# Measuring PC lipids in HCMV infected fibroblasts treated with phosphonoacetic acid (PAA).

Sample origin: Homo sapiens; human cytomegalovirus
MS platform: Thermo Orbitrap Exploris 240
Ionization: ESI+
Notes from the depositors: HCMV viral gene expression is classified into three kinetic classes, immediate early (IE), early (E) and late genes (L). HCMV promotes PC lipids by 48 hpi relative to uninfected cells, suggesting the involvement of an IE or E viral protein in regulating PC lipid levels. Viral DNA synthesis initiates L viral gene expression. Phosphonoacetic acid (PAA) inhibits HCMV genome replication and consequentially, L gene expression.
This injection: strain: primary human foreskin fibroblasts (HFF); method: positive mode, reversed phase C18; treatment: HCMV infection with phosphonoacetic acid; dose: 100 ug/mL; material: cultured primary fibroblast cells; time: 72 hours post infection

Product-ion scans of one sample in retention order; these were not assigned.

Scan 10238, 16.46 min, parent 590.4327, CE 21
102.1277; 100 | 144.9759; 16 | 178.0328; 14 | 211.7734; 13 | 323.8153; 13 | 432.9775; 15 | 471.8703; 14 | 590.4271; 15

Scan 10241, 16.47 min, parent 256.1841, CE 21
125.1073; 1 | 194.0092; 4 | 203.0849; 1 | 256.1840; 100

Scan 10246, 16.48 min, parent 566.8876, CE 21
64.9775; 37 | 114.8910; 36 | 158.9644; 100 | 161.9733; 36 | 189.0637; 42 | 281.2944; 69 | 282.2789; 71 | 282.2984; 53 | 283.2821; 81 | 299.3062; 46 | 300.3080; 67 | 310.3098; 65 | 310.3303; 71 | 311.3135; 66 | 327.3356; 48 | 328.3406; 57 | 377.0954; 47 | 430.9135; 50

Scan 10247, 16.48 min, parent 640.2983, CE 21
102.1277; 100 | 103.1312; 23 | 188.0256; 15 | 224.2469; 14 | 250.7884; 14 | 283.2647; 16 | 538.5388; 20

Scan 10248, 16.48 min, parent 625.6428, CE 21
88.1121; 100 | 155.8060; 14 | 291.2082; 13 | 313.7777; 12 | 513.2545; 34 | 569.3185; 36 | 577.8675; 12 | 625.6391; 42

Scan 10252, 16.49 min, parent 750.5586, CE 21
88.1121; 100 | 750.5586; 58

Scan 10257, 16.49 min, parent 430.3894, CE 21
60.0809; 13 | 64.9775; 13 | 98.9842; 6 | 130.0835; 4 | 158.9641; 100 | 201.0713; 4 | 210.1553; 4 | 223.1183; 4 | 375.3404; 4 | 430.3889; 11

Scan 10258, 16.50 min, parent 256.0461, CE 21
125.1073; 10 | 194.0092; 65 | 256.0460; 100

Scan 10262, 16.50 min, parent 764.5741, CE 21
102.1277; 100 | 764.5740; 37

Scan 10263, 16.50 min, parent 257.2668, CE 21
91.0440; 1 | 95.8700; 1 | 105.9649; 1 | 112.9017; 1 | 194.0096; 1 | 195.0126; 2 | 196.0054; 1 | 257.2670; 100

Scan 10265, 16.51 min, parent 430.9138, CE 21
60.0808; 11 | 64.9774; 12 | 74.0297; 3 | 74.0914; 3 | 96.9633; 3 | 98.9841; 9 | 158.9640; 100 | 175.9389; 4 | 291.0377; 3 | 430.9132; 15

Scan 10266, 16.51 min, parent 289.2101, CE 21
88.1120; 100 | 105.9034; 10 | 117.9508; 12 | 215.1737; 9 | 238.0059; 10 | 252.2821; 11

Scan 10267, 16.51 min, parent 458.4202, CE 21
56.9023; 98 | 88.1123; 94 | 110.9408; 100 | 112.9495; 84 | 127.9029; 84 | 217.9424; 91 | 330.2921; 79

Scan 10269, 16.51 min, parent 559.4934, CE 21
125.0871; 63 | 153.9416; 76 | 158.9639; 100 | 307.1566; 68 | 324.7589; 70 | 373.2945; 67 | 447.3669; 65 | 466.6524; 70

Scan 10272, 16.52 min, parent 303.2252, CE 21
63.0474; 8 | 89.8930; 7 | 100.0180; 7 | 102.1276; 100 | 200.1095; 8

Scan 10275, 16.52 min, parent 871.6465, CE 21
207.9814; 14 | 209.2014; 100 | 338.2230; 13 | 433.1538; 13 | 434.9744; 14 | 786.1869; 16 | 819.4155; 16

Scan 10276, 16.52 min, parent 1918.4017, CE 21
164.3376; 86 | 285.2040; 85 | 328.9257; 86 | 567.5096; 98 | 606.3108; 100 | 707.9419; 92 | 947.3073; 99 | 1378.4307; 98

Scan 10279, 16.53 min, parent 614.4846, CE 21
81.0599; 19 | 89.0595; 27 | 102.1278; 23 | 113.1233; 20 | 133.0862; 23 | 235.2655; 18 | 251.9415; 19 | 495.8171; 26 | 530.2191; 20 | 614.4809; 100

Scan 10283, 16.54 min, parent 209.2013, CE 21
149.0233; 4 | 167.0337; 1 | 209.2011; 100

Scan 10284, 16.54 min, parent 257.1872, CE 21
128.0862; 1 | 193.0055; 1 | 195.0128; 3 | 243.7744; 1 | 257.1874; 100

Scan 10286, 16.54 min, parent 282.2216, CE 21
70.0354; 4 | 77.0786; 3 | 108.0346; 4 | 158.0282; 4 | 235.7561; 4 | 282.2217; 100

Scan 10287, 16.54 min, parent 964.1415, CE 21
427.9515; 90 | 507.2099; 81 | 532.1571; 100 | 741.3208; 89 | 765.0704; 91 | 816.4293; 92

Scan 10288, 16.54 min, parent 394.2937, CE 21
68.9213; 45 | 71.0856; 48 | 149.0235; 47 | 151.0284; 48 | 151.1784; 47 | 168.0369; 54 | 209.1171; 100 | 389.3983; 46 | 394.2982; 64

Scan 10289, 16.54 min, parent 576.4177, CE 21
88.1121; 100 | 102.1274; 88 | 204.9855; 15 | 236.8096; 17 | 576.4168; 58

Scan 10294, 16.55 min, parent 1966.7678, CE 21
162.9515; 71 | 165.4877; 85 | 226.9056; 100 | 249.7642; 77 | 251.8535; 78 | 685.4344; 74 | 1443.8694; 97

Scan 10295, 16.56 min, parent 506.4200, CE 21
102.1279; 59 | 116.1071; 100 | 320.8558; 56 | 471.6761; 60

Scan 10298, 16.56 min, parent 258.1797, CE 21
51.0044; 3 | 97.0442; 4 | 97.0919; 3 | 157.1475; 4 | 196.0052; 10 | 216.0950; 4 | 258.1791; 100

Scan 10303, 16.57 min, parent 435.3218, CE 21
62.9814; 20 | 76.0837; 17 | 84.9923; 17 | 315.8154; 21 | 379.1305; 19 | 435.3259; 100

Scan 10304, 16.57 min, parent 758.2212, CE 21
149.0450; 8 | 157.9814; 3 | 221.0843; 4 | 225.0425; 5 | 239.0948; 6 | 281.0512; 16 | 299.0618; 34 | 341.0181; 10 | 355.0707; 10 | 357.0163; 3 | 359.0273; 12 | 365.9854; 3 | 415.0373; 9 | 429.0880; 13 | 454.3482; 3 | 503.1071; 10 | 526.6711; 3 | 758.2217; 100

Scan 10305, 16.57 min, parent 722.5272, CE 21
148.0919; 3 | 163.8907; 3 | 182.8795; 2 | 192.1342; 3 | 251.1395; 2 | 320.9793; 2 | 495.2649; 11 | 551.3275; 22 | 552.3337; 2 | 607.3899; 34 | 628.1390; 3 | 663.4536; 35 | 722.5267; 100

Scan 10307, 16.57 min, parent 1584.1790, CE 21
174.6955; 89 | 256.2721; 89 | 283.2246; 92 | 312.3604; 89 | 460.2023; 86 | 1438.0531; 100

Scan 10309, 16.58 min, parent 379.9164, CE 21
55.9728; 25 | 107.9669; 100 | 182.1411; 21 | 248.1885; 22 | 274.3449; 23 | 348.1777; 25

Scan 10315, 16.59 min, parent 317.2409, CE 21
58.0160; 8 | 61.9560; 8 | 64.9642; 8 | 85.9337; 8 | 102.1277; 100 | 139.8818; 10 | 219.9106; 9

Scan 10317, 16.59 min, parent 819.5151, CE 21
147.0707; 53 | 156.1748; 100 | 303.1355; 56 | 305.9158; 46 | 388.7722; 47 | 423.7483; 50 | 429.2411; 70 | 445.5189; 55 | 452.5051; 48 | 469.8876; 58 | 482.3489; 49 | 493.9313; 46 | 808.3520; 55

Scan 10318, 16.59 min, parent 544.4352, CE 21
64.9774; 50 | 90.0180; 39 | 98.0565; 50 | 167.0598; 44 | 227.0837; 100 | 269.7203; 46 | 476.8276; 50 | 530.7415; 44

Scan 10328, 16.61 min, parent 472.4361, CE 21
51.0054; 32 | 53.0457; 39 | 80.9208; 35 | 80.9436; 32 | 102.1276; 100 | 120.9345; 35 | 122.9989; 36 | 124.9552; 35 | 235.7565; 37 | 363.8803; 32

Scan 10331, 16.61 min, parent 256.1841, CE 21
88.0755; 1 | 125.1072; 1 | 194.0093; 4 | 256.1841; 100

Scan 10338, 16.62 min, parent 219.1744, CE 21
53.0008; 2 | 58.0425; 2 | 95.0792; 2 | 97.1243; 2 | 120.0806; 2 | 123.9074; 2 | 198.0522; 2 | 203.1436; 2 | 219.1742; 100

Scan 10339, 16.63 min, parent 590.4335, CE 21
102.1277; 100 | 169.2007; 16 | 206.8152; 16 | 396.4819; 18 | 420.3652; 17 | 466.6766; 17 | 480.9503; 18 | 590.4315; 32

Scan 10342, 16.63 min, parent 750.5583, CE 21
88.1120; 100 | 750.5581; 58

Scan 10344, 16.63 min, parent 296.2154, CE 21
125.1072; 21 | 207.1855; 45 | 296.2154; 100

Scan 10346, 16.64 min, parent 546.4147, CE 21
61.0037; 28 | 156.1384; 100 | 304.2022; 29

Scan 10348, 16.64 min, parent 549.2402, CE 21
359.0501; 30 | 372.8738; 31 | 387.4306; 31 | 413.2664; 100

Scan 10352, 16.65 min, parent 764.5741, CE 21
102.1276; 100 | 764.5739; 36

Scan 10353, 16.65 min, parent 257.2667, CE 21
70.9483; 1 | 138.9715; 1 | 177.9597; 1 | 195.0127; 3 | 196.0051; 2 | 257.2668; 100

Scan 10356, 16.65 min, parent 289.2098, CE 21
71.9564; 12 | 88.1120; 100 | 117.1129; 12 | 173.8981; 14 | 242.0266; 12

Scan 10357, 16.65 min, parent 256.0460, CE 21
102.0913; 8 | 125.1075; 10 | 174.1058; 7 | 194.0092; 63 | 256.0461; 100

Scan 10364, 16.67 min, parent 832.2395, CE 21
94.9082; 6 | 114.9092; 7 | 149.0451; 6 | 202.0776; 27 | 221.0855; 6 | 225.0429; 7 | 239.0952; 12 | 264.9346; 6 | 281.0518; 8 | 299.0616; 18 | 355.0697; 53 | 359.0295; 12 | 395.8563; 6 | 429.0872; 6 | 523.9540; 8 | 646.9995; 6 | 798.5984; 7 | 832.2392; 100

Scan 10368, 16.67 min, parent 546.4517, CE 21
156.1384; 29 | 202.0779; 100 | 203.0836; 21 | 473.4752; 17

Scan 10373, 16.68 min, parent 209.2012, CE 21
149.0234; 5 | 167.0344; 1 | 202.0779; 1 | 209.2012; 100

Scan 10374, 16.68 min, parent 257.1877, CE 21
190.0239; 1 | 195.0119; 3 | 196.0061; 1 | 202.0785; 5 | 213.0504; 1 | 257.1877; 100

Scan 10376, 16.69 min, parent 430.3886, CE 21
60.0808; 14 | 64.9775; 13 | 98.9839; 6 | 158.9641; 100 | 159.1366; 4 | 202.0778; 19 | 411.9957; 4 | 430.3885; 7

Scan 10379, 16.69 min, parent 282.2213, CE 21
102.9653; 4 | 134.0437; 4 | 138.0048; 4 | 202.0775; 19 | 203.0826; 6 | 259.7788; 4 | 282.2216; 100

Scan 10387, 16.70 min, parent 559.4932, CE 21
68.9204; 16 | 89.1078; 15 | 133.9487; 18 | 173.0568; 17 | 202.0776; 100 | 203.0840; 15 | 222.8696; 17 | 260.0100; 14 | 475.4013; 25 | 517.4432; 17

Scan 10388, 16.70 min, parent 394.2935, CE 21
85.0440; 16 | 129.1289; 17 | 149.0236; 17 | 150.0265; 19 | 150.8964; 17 | 151.0276; 21 | 152.8457; 20 | 202.0777; 100 | 203.0826; 14 | 209.1172; 42 | 349.1669; 18 | 394.2993; 27

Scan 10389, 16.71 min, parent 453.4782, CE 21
51.9661; 58 | 60.0808; 100 | 61.0842; 69 | 95.8968; 57 | 217.8671; 53 | 262.7247; 51 | 434.2227; 53

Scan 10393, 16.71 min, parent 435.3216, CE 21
100.0443; 23 | 185.1593; 27 | 333.3690; 23 | 388.3952; 24 | 402.1653; 28 | 435.3253; 100

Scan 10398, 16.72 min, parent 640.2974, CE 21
102.1276; 100 | 103.1309; 23 | 198.1137; 16 | 333.0184; 13 | 477.0942; 14 | 525.2488; 15 | 538.5414; 17 | 566.5773; 16 | 570.4905; 16

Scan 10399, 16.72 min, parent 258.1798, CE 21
55.9331; 4 | 64.0022; 4 | 196.0053; 11 | 221.0562; 4 | 236.9512; 4 | 258.1785; 100

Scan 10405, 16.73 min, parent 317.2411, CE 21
51.9612; 7 | 102.1277; 100 | 138.1345; 8

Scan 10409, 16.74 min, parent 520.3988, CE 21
102.1279; 100 | 124.0578; 71 | 145.0944; 62 | 226.9016; 63 | 296.1036; 70 | 336.9083; 66 | 425.0224; 66

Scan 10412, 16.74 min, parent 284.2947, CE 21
284.0557; 2 | 284.2946; 100

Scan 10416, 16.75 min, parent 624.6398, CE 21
88.1121; 100 | 138.9866; 7 | 221.0845; 11 | 266.8513; 7 | 295.1045; 10 | 299.0622; 7 | 366.3358; 8 | 513.2560; 9 | 565.5648; 18 | 568.1410; 8 | 624.6364; 72

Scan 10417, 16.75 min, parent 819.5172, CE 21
156.1752; 100 | 239.9585; 50 | 669.3392; 47 | 713.8236; 47 | 774.7112; 48

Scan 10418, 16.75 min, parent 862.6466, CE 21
102.9265; 19 | 156.1485; 19 | 200.2012; 100 | 566.3380; 23 | 586.0839; 21 | 695.8395; 21 | 711.0493; 19

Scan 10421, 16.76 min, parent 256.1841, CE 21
88.0757; 1 | 125.1073; 1 | 194.0091; 5 | 256.1840; 100

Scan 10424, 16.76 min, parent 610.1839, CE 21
69.0549; 10 | 74.0965; 15 | 98.8636; 11 | 200.9004; 9 | 221.0833; 12 | 231.1714; 8 | 239.0963; 15 | 264.9464; 10 | 285.0093; 11 | 299.0608; 13 | 355.0696; 57 | 537.5321; 13 | 610.1834; 100

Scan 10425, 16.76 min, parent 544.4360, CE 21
64.9775; 60 | 154.1594; 58 | 227.0840; 100 | 318.8026; 43 | 345.0196; 40 | 402.3915; 44

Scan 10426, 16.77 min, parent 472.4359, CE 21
56.9026; 32 | 67.0697; 33 | 102.1278; 100 | 154.1785; 34 | 261.8262; 37 | 332.3827; 40 | 389.9709; 35 | 390.3460; 32

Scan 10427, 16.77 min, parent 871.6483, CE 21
105.1387; 8 | 181.1740; 7 | 189.9089; 7 | 209.2011; 100 | 215.0255; 8 | 223.0382; 7 | 310.9676; 9 | 565.8384; 11 | 781.0792; 8

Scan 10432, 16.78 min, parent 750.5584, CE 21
88.1120; 100 | 750.5582; 53

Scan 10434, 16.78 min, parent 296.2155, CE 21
125.1073; 21 | 207.1856; 43 | 296.2154; 100

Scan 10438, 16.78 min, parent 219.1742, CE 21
82.9448; 2 | 219.1743; 100

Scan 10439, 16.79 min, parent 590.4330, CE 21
65.9874; 13 | 102.1276; 100 | 104.9029; 12 | 264.0406; 12 | 301.3559; 13 | 319.8296; 12 | 322.1600; 11 | 404.9778; 12 | 590.4311; 24
